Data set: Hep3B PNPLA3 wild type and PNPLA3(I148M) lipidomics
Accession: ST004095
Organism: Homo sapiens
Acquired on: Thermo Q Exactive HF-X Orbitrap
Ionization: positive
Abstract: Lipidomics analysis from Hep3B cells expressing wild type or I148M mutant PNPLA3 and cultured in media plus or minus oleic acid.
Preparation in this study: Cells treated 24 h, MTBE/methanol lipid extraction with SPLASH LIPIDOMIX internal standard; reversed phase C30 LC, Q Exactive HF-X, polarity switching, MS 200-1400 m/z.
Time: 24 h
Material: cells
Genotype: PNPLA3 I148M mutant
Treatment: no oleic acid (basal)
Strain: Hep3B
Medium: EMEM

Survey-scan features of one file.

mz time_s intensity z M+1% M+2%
806.569 612 2.6e8 1 53 16
738.507 614 1.9e8 1 46 13
597.488 614 1.1e7 1 40 11
768.554 617 4.0e7 - - -
764.522 620 2.1e8 1 48 14
756.554 620 1.4e8 1 46 13
718.538 620 1.1e8 1 46 11
769.557 620 1.9e7 - - -
601.519 620 1.3e7 1 36 8
878.575 620 1.1e7 1 50 14
623.503 620 9.4e6 1 48 -
902.575 623 2.0e7 1 54 -
625.519 623 1.6e7 1 44 -
667.613 624 9.0e6 1 54 -
685.624 625 4.6e7 1 47 12
339.289 626 2.5e7 1 25 3
792.575 626 1.9e7 - - -
775.548 627 7.5e6 1 41 11
794.569 628 4.4e7 1 48 14
665.655 628 1.0e7 1 50 13
750.564 628 7.9e6 1 45 14
793.579 629 9.6e6 - - -
744.554 629 8.4e7 1 45 13
786.528 632 1.2e7 1 60 18
890.575 632 1.0e7 1 55 20
613.519 632 9.1e6 1 53 9
752.522 633 2.5e7 1 47 -
741.526 633 7.6e6 1 30 11
703.632 634 9.3e6 - - -
706.584 635 2.5e7 - - -
1406.142 636 1.5e7 1 88 43
703.647 637 9.2e6 1 42 -
703.518 637 7.3e6 - - -
570.547 638 4.3e7 1 39 9
759.588 638 2.9e7 1 48 16
742.562 638 7.4e6 1 42 -
703.575 639 1.3e9 1 45 11
810.529 639 8.4e6 1 50 -
725.557 640 3.8e7 1 45 -
685.624 640 2.4e7 1 48 12
812.543 640 8.7e6 1 40 16
1509.138 640 8.6e6 1 94 51
770.569 641 4.3e7 1 46 13
806.569 643 7.8e8 1 51 15
828.551 643 3.4e7 1 56 16
1612.132 643 1.1e7 1 115 67
1512.100 644 1.3e7 1 94 -
738.647 646 1.4e8 1 47 12
728.520 647 5.4e7 1 43 -
369.351 647 1.6e7 1 30 6
706.538 648 9.3e8 1 43 11
832.585 648 1.7e8 1 53 15
1538.116 648 7.7e6 1 82 -
1514.108 648 7.2e6 - - -
1412.069 649 2.2e7 1 75 41
1528.038 652 1.5e7 1 91 48
1470.052 652 1.3e7 1 107 50
764.522 653 5.3e8 1 49 13
700.572 653 2.2e7 1 48 12
623.503 653 1.9e7 1 53 12
682.561 653 8.9e6 1 48 -
1554.053 653 7.5e6 1 81 33
794.569 653 2.0e7 1 52 -
1496.069 653 1.7e7 1 93 46
1438.084 654 1.3e7 1 92 46
729.590 655 4.7e7 1 41 10
754.536 657 2.2e7 1 47 -
732.553 658 2.1e9 1 45 11
790.538 658 2.2e8 1 51 14
1522.084 658 2.1e7 1 88 51
1464.100 659 4.9e7 1 94 45
732.476 660 1.5e7 1 41 -
651.535 660 1.3e7 1 48 18
928.591 660 2.1e7 1 55 21
796.583 662 7.7e6 1 51 -
1514.115 663 4.6e7 1 90 55
1490.115 663 1.7e7 1 87 41
1541.135 664 1.8e7 - - -
782.569 665 1.5e9 1 49 13
1564.131 665 2.3e7 1 91 51
804.550 665 1.2e7 1 53 -
786.579 665 7.4e6 - - -
577.519 666 9.9e6 1 40 -
752.522 666 9.6e6 1 44 -
854.575 666 8.5e6 1 46 -
1591.152 667 7.6e6 1 62 19
1540.131 667 1.8e7 - - -
690.507 668 5.5e7 1 43 9
603.534 668 1.3e7 1 45 -
880.590 669 1.0e7 1 50 17
808.585 670 4.4e8 1 51 14
836.543 673 1.1e8 1 55 15
811.594 673 1.4e7 1 19 -
1522.085 673 7.8e6 1 78 -
716.522 674 7.0e7 1 42 12
1472.069 674 1.6e7 1 92 49
1548.100 674 7.2e6 1 98 -
740.522 675 5.8e8 1 47 12
705.590 675 6.2e7 1 42 11
599.503 675 3.2e7 1 44 12
